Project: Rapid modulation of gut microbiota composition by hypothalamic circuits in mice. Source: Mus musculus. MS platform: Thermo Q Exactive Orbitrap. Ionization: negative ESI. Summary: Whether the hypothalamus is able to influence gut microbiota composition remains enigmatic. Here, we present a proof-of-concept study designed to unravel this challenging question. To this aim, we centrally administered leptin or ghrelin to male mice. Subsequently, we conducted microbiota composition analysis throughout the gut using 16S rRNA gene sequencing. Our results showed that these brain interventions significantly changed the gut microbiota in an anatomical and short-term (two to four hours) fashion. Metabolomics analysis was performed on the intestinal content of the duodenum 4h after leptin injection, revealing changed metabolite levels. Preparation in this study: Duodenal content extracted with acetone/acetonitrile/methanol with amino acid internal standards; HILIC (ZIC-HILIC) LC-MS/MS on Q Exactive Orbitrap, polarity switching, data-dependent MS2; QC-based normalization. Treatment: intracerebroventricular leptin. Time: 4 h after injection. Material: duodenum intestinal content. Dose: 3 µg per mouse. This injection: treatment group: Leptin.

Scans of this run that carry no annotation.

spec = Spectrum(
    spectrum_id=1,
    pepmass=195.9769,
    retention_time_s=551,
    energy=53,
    peaks=[(70.9463,10),(72.9434,6),(124.1431,4),(160.7965,5),(160.8433,100)]
)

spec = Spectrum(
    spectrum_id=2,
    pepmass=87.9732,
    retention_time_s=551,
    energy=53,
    peaks=[(55.4934,89),(71.3949,100),(76.7627,88)]
)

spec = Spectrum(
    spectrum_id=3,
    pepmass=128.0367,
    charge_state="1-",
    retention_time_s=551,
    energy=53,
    peaks=[(50.9256,6),(89.0984,8),(91.9930,21),(128.0368,100)]
)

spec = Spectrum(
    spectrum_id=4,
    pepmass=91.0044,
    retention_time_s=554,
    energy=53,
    peaks=[(51.9885,90),(55.4844,80),(60.2830,92),(60.8299,86),(61.1816,85),(67.6796,85),(74.0764,90),(79.2242,100),(84.1583,88),(84.9498,79)]
)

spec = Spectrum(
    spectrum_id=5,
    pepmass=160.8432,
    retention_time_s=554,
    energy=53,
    peaks=[(74.9264,1),(91.9912,2),(107.0406,1),(160.8435,100)]
)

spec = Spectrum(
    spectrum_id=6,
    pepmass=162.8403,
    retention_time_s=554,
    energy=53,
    peaks=[(65.0812,1),(82.0936,1),(91.9921,1),(162.8405,100)]
)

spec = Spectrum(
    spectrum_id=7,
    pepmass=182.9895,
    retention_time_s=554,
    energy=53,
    peaks=[(68.9959,100),(112.9871,24)]
)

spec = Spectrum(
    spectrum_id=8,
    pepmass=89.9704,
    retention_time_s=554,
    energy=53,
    peaks=[(55.0520,90),(68.9082,100),(68.9513,87),(84.2623,91)]
)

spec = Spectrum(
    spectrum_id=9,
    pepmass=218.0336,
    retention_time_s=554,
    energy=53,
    peaks=[(55.5997,58),(63.2948,64),(65.1697,68),(78.1701,63),(83.5472,70),(91.9898,100),(188.9782,76)]
)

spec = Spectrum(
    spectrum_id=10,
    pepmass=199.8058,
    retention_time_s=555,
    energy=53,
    peaks=[(83.0541,7),(88.0538,7),(91.9901,14),(101.8489,7),(162.8405,59),(164.8374,48),(199.8060,100)]
)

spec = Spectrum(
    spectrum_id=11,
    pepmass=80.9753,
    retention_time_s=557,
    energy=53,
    peaks=[(52.6575,85),(52.8078,85),(75.0995,86),(75.4297,100),(78.7259,99)]
)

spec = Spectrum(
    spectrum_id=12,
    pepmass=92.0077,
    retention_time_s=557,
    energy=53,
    peaks=[(54.8031,100),(73.5628,95)]
)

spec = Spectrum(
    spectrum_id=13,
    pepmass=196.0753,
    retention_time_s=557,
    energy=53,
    peaks=[(59.0140,9),(70.9465,6),(72.9435,5),(84.9772,3),(91.9912,7),(146.0843,13),(160.8435,100)]
)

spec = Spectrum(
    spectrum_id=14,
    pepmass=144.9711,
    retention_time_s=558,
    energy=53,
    peaks=[(57.0476,95),(63.0734,93),(67.8828,100),(101.0754,98)]
)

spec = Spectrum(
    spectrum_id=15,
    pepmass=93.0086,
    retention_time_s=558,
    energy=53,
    peaks=[(50.5071,94),(62.0956,93),(65.7841,81),(66.2892,92),(81.4373,91),(82.7122,100)]
)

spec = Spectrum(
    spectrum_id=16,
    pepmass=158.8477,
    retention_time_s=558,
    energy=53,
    peaks=[(53.2542,15),(57.4442,16),(63.4529,17),(83.9479,16),(86.6973,17),(158.8480,100)]
)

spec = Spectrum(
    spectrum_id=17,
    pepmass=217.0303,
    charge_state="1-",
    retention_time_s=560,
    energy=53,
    peaks=[(59.0138,92),(71.0755,56),(206.7821,77),(217.0306,100)]
)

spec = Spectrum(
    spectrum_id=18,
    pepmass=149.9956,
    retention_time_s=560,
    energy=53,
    peaks=[(87.5506,42),(91.9913,100),(114.9570,48),(149.9963,69)]
)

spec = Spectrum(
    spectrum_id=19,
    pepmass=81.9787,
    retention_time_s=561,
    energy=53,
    peaks=[(62.7375,100)]
)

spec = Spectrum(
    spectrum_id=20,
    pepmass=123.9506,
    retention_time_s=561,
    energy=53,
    peaks=[(56.0605,69),(59.2004,66),(59.3294,73),(59.5101,65),(62.4502,66),(70.9462,100),(112.2678,76)]
)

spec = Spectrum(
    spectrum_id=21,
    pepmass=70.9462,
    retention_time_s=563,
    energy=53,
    peaks=[(51.8715,28),(54.5068,33),(56.3948,31),(64.9166,32),(66.6042,32),(70.9464,100)]
)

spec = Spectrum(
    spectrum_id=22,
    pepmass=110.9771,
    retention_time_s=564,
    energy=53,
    peaks=[(80.9656,100)]
)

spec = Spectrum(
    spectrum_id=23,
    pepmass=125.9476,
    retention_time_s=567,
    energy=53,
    peaks=[(71.5831,71),(91.9883,86),(91.9937,100),(95.4275,80),(109.7936,73)]
)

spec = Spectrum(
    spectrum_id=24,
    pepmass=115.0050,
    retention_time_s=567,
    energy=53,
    peaks=[(54.4892,42),(55.1106,35),(55.7081,42),(63.6846,40),(66.4641,40),(67.4218,41),(71.0142,100),(109.7208,47)]
)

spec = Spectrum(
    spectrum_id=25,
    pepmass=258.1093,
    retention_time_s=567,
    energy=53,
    peaks=[(74.0252,4),(99.0578,5),(183.9141,20),(184.8777,100),(186.8746,53),(202.8883,56),(204.8851,30),(219.8469,11),(221.8432,22),(258.1104,4)]
)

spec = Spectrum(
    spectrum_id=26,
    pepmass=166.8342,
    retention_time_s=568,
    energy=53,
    peaks=[(68.9959,21),(79.0509,22),(91.9930,25),(150.8495,22),(166.8345,100)]
)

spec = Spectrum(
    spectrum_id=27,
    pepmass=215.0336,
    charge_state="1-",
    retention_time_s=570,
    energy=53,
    peaks=[(62.9097,38),(70.8940,38),(163.0162,41),(215.0340,100)]
)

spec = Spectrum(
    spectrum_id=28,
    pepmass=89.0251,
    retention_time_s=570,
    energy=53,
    peaks=[(51.3236,1),(58.5590,1),(65.7478,1),(71.0140,3),(79.2713,2),(87.0094,2),(89.0251,100)]
)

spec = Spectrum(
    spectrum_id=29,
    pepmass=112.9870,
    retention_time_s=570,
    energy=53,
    peaks=[(68.9958,100)]
)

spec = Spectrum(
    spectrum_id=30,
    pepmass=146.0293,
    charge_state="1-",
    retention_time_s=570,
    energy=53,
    peaks=[(85.0038,84),(85.9526,81),(92.1108,100),(119.0889,74),(137.9458,80)]
)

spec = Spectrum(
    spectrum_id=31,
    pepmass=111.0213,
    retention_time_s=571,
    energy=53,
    peaks=[(57.1102,17),(60.3859,18),(63.0016,16),(83.5258,21),(88.4786,18),(90.2723,20),(91.9918,37),(111.0217,100)]
)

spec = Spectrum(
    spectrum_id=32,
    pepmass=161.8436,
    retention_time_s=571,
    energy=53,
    peaks=[(91.9910,54),(95.9217,32),(109.0632,43),(119.8846,33),(161.8436,100)]
)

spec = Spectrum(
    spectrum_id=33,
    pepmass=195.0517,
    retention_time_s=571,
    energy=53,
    peaks=[(51.3250,28),(51.4697,29),(52.0532,29),(52.6034,28),(54.8363,34),(59.0138,100),(72.1390,29),(76.3657,32),(86.7192,37),(91.9899,60)]
)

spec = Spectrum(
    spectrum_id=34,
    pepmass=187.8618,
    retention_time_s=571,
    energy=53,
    peaks=[(61.9883,100),(66.0094,10),(91.9911,21),(99.9269,18),(141.8692,64),(159.8800,39),(178.0460,15)]
)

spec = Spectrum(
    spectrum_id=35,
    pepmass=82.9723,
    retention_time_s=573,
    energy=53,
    peaks=[(66.9593,100),(74.0122,9)]
)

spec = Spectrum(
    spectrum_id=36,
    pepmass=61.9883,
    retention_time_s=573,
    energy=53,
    peaks=[(61.9883,100)]
)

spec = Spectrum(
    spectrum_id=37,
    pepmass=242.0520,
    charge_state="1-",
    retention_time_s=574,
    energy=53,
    peaks=[(61.9884,100)]
)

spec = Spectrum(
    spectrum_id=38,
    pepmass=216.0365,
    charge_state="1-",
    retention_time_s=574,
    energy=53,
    peaks=[(53.6292,78),(54.0449,79),(73.3219,88),(82.6191,85),(204.6419,100)]
)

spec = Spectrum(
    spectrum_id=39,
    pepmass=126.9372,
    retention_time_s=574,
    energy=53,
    peaks=[(58.0825,11),(80.1133,14),(82.9466,100),(91.9921,37),(113.0898,12)]
)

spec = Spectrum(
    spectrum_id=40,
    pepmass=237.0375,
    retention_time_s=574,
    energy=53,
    peaks=[(58.9960,48),(76.9528,41),(91.9908,100),(137.8244,38),(143.0477,58),(200.0465,41),(217.0329,44),(218.9720,45)]
)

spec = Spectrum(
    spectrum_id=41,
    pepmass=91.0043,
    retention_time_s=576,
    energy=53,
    peaks=[(63.9953,100),(80.9122,98)]
)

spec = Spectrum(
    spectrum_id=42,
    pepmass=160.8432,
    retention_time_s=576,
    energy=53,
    peaks=[(54.0238,1),(91.9917,1),(160.8435,100)]
)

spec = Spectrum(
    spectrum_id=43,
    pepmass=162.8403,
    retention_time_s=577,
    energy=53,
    peaks=[(150.7795,1),(159.5290,1),(162.8405,100)]
)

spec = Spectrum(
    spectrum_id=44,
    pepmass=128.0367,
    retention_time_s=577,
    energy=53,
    peaks=[(53.2393,6),(63.7671,7),(76.3814,7),(80.0660,6),(85.0026,7),(87.2754,9),(122.6214,8),(128.0368,100)]
)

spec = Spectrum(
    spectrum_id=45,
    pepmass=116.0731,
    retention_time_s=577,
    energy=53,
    peaks=[(54.2234,5),(57.7417,6),(72.5665,5),(91.9909,10),(102.9430,7),(116.0732,100)]
)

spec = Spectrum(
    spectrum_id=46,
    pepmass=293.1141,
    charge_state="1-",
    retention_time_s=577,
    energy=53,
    peaks=[(60.9008,40),(68.9959,37),(91.9914,100),(103.0005,32),(158.1669,31),(293.1151,72)]
)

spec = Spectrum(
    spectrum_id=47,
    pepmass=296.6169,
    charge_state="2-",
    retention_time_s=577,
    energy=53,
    peaks=[(53.7451,10),(79.9578,93),(80.9659,41),(96.9612,100),(105.8009,11),(139.5547,11),(192.2589,10),(275.7873,11),(496.2754,17),(509.9158,11)]
)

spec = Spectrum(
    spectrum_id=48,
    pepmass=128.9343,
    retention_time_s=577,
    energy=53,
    peaks=[(60.5387,18),(84.9437,100),(88.0502,18),(91.9896,20),(105.8439,25),(115.4503,21),(124.5407,19)]
)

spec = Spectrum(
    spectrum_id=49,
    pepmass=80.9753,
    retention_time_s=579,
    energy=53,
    peaks=[(50.7341,80),(61.7419,70),(70.8715,100)]
)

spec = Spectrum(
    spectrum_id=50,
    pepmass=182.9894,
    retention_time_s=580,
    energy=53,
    peaks=[(68.9959,100),(112.9871,27)]
)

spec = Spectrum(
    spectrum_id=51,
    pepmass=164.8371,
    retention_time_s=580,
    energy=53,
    peaks=[(59.6951,4),(65.8343,4),(79.9576,5),(86.8329,4),(89.6106,4),(91.9895,5),(96.7620,4),(104.4898,5),(108.1994,5),(164.8372,100)]
)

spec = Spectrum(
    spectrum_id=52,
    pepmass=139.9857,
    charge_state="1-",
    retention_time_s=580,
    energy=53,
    peaks=[(91.9919,21),(95.9354,100),(138.1648,9),(139.9861,36)]
)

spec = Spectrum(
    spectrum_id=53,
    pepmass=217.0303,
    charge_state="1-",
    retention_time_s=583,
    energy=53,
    peaks=[(130.0886,100),(143.1196,16),(187.1097,49)]
)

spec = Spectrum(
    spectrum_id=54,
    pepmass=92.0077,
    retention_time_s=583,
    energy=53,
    peaks=[(59.8122,96),(77.3298,100),(84.4845,93)]
)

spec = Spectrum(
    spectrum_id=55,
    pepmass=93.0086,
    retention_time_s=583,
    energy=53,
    peaks=[(52.0929,56),(65.0145,53),(93.0101,100)]
)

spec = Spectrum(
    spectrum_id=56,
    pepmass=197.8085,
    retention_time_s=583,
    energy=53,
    peaks=[(60.9673,6),(91.9897,11),(93.0356,6),(98.8651,7),(125.9432,7),(160.8432,29),(162.8406,100),(197.8088,30)]
)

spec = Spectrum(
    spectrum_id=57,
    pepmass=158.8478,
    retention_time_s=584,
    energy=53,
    peaks=[(62.6751,19),(91.9921,31),(96.2393,19),(131.2085,17),(135.9894,18),(142.3041,21),(143.4967,19),(152.7978,18),(158.8486,100)]
)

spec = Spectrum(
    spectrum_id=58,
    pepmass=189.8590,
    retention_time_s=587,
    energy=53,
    peaks=[(61.9883,100),(91.9915,19),(97.0119,14),(129.0394,14),(143.8672,59),(161.8776,29),(165.9193,16)]
)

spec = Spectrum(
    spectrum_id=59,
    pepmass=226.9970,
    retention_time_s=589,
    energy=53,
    peaks=[(53.9340,36),(59.0138,94),(71.0140,100),(112.9894,81)]
)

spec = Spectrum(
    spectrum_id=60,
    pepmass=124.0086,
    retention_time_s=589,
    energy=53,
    peaks=[(79.9578,37),(80.9656,100),(124.0088,12)]
)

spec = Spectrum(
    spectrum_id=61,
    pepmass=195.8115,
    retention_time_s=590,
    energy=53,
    peaks=[(91.9885,7),(109.1385,6),(137.0219,7),(160.8434,100),(195.8121,33)]
)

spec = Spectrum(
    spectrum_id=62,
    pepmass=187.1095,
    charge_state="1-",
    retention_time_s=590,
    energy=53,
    peaks=[(88.0411,84),(91.9916,67),(104.9301,48),(143.1199,58),(187.1096,100)]
)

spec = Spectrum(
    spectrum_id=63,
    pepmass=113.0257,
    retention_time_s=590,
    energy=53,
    peaks=[(68.9958,100)]
)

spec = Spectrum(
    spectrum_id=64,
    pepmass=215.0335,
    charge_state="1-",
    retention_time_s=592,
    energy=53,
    peaks=[(80.0178,52),(118.1001,51),(124.0702,54),(128.1207,56),(148.8590,53),(210.2001,62),(215.0348,100)]
)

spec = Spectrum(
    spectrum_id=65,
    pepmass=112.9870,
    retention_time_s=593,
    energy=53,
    peaks=[(68.9958,100),(85.0301,8),(112.9869,4)]
)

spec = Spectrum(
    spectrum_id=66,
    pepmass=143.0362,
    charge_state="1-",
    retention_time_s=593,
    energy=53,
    peaks=[(75.1033,58),(91.9919,100),(134.0910,71)]
)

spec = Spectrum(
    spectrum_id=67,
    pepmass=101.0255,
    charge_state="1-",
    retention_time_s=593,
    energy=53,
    peaks=[(51.3963,74),(58.4437,100),(59.7963,73),(67.1315,76),(75.1435,94)]
)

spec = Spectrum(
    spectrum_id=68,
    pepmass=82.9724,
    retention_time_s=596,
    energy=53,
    peaks=[(66.9593,100),(72.0789,13)]
)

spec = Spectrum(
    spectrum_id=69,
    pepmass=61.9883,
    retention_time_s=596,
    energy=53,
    peaks=[(61.9884,100)]
)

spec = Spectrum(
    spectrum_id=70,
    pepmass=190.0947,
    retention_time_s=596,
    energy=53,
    peaks=[(75.0129,25),(91.9891,44),(99.0559,36),(127.0786,63),(172.0713,52),(190.0945,100)]
)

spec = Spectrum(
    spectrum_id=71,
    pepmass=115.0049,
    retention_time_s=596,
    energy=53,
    peaks=[(59.3930,30),(67.5893,35),(71.0140,90),(82.8084,38),(84.2843,33),(91.9907,100)]
)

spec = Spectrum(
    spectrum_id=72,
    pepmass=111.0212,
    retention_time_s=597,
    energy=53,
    peaks=[(56.9766,11),(63.0839,13),(79.0862,12),(91.9894,22),(111.0214,100)]
)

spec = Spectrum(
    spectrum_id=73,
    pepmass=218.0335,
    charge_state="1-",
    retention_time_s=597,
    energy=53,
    peaks=[(71.8606,93),(80.5499,85),(86.8685,87),(97.2237,98),(102.6841,99),(203.3540,94),(203.8794,96),(211.9369,98),(213.4986,100)]
)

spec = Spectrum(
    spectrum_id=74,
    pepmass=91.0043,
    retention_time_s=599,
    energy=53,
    peaks=[(58.9835,80),(62.8238,71),(64.6920,65),(70.3685,76),(77.6198,100),(81.2228,76),(81.9837,78),(85.8587,70)]
)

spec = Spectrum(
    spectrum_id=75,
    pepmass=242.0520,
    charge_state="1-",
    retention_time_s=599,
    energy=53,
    peaks=[(61.9883,100)]
)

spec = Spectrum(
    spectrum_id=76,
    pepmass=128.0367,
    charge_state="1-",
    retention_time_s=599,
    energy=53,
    peaks=[(53.9263,7),(59.6580,7),(61.6862,7),(77.5015,10),(84.7923,8),(86.7560,8),(128.0367,100)]
)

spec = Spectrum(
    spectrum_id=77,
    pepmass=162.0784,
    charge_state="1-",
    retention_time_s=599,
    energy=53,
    peaks=[(56.4979,69),(75.6478,72),(96.6126,100),(116.3586,91),(131.3211,77),(146.0617,92)]
)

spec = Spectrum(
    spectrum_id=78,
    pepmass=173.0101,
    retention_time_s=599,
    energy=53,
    peaks=[(71.0140,65),(91.9898,34),(112.0993,32),(124.9896,39),(154.9489,100)]
)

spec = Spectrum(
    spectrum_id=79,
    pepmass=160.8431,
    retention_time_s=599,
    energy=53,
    peaks=[(71.0141,12),(85.0302,11),(91.9926,22),(108.1106,9),(160.8435,100)]
)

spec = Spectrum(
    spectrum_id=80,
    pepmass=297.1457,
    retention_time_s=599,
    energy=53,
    peaks=[(75.9608,18),(79.9579,60),(91.9882,26),(96.9612,68),(96.9711,20),(108.1354,20),(108.9316,23),(119.0515,36),(163.0409,30),(180.0674,100)]
)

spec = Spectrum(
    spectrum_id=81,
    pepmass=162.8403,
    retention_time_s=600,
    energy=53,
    peaks=[(52.9933,10),(56.9713,10),(90.3675,11),(96.1393,10),(110.2667,10),(162.8404,100)]
)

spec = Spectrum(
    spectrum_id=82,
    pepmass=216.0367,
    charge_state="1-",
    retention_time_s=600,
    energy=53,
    peaks=[(56.9790,50),(66.0078,45),(91.9932,100),(168.8613,59)]
)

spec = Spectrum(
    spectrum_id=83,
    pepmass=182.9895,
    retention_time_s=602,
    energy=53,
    peaks=[(68.9958,100),(112.9869,25)]
)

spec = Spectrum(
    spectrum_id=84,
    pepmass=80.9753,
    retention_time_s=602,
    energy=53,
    peaks=[(53.4722,98),(53.6094,100)]
)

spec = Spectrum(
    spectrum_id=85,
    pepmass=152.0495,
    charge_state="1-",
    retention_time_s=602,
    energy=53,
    peaks=[(53.6373,46),(68.6330,53),(72.9490,51),(75.6903,63),(91.9926,100),(109.6461,62),(117.3381,78),(118.7373,61)]
)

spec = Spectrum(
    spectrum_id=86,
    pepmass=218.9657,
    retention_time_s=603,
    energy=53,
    peaks=[(50.8968,8),(68.9959,100),(91.9904,16),(112.9875,23),(154.9491,22),(158.8110,9),(196.9739,8)]
)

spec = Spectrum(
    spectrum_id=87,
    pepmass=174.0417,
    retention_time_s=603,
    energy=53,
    peaks=[(51.0018,15),(86.0255,65),(91.9892,28),(114.0212,100),(174.0421,23)]
)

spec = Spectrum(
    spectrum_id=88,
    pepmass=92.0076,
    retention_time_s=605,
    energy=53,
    peaks=[(70.0071,88),(70.7972,87),(84.0683,89),(89.3254,100)]
)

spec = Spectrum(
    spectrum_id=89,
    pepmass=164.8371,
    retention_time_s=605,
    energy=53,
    peaks=[(91.9888,10),(91.9935,14),(164.8374,100)]
)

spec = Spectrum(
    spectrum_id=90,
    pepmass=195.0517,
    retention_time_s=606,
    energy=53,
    peaks=[(59.0139,100),(71.0143,50),(84.1109,32),(91.9914,37),(109.8920,31)]
)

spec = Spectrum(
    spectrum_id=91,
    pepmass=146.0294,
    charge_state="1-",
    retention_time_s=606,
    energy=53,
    peaks=[(91.9907,86),(134.8445,100)]
)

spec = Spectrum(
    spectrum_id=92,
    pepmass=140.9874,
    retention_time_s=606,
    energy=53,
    peaks=[(53.6947,50),(56.6402,43),(60.5374,46),(65.7167,48),(72.6213,50),(78.4641,54),(84.5762,59),(91.9925,100),(130.7151,52),(131.9949,53)]
)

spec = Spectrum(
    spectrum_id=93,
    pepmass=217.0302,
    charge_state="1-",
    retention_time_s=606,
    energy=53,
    peaks=[(54.0323,42),(63.0499,50),(91.0967,51),(91.9813,54),(91.9888,79),(91.9937,100),(171.0866,59)]
)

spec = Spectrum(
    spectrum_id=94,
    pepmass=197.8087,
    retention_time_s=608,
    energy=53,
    peaks=[(55.9531,4),(60.9437,3),(91.9897,5),(160.8436,36),(162.8405,100),(168.7981,4),(197.8087,37)]
)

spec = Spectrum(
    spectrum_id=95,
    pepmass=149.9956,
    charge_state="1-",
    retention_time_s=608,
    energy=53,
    peaks=[(64.1376,39),(83.4003,33),(84.6741,34),(114.5438,40),(116.7630,41),(140.2919,42),(142.4510,41),(149.9958,100)]
)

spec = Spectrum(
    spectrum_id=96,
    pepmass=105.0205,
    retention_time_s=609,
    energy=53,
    peaks=[(59.0136,15),(72.9933,39),(75.0090,31),(105.0206,100)]
)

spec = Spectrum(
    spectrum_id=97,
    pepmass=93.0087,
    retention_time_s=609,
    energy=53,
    peaks=[(65.0147,99),(93.0106,100)]
)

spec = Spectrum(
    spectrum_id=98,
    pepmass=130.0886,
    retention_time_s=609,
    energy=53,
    peaks=[(51.7243,7),(69.2734,8),(70.6453,9),(88.0411,19),(91.9928,13),(130.0886,100)]
)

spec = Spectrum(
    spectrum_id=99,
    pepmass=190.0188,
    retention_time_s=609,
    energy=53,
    peaks=[(61.9839,37),(61.9884,100),(68.0508,39),(91.9880,58),(91.9930,81),(104.9805,38),(112.0419,78),(124.0898,39),(161.8766,47)]
)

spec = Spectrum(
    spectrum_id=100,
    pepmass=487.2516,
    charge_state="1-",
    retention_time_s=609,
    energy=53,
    peaks=[(73.0410,24),(91.9894,26),(129.1050,88),(186.1259,69),(225.1365,34),(243.1461,25),(462.5596,16),(487.2528,100)]
)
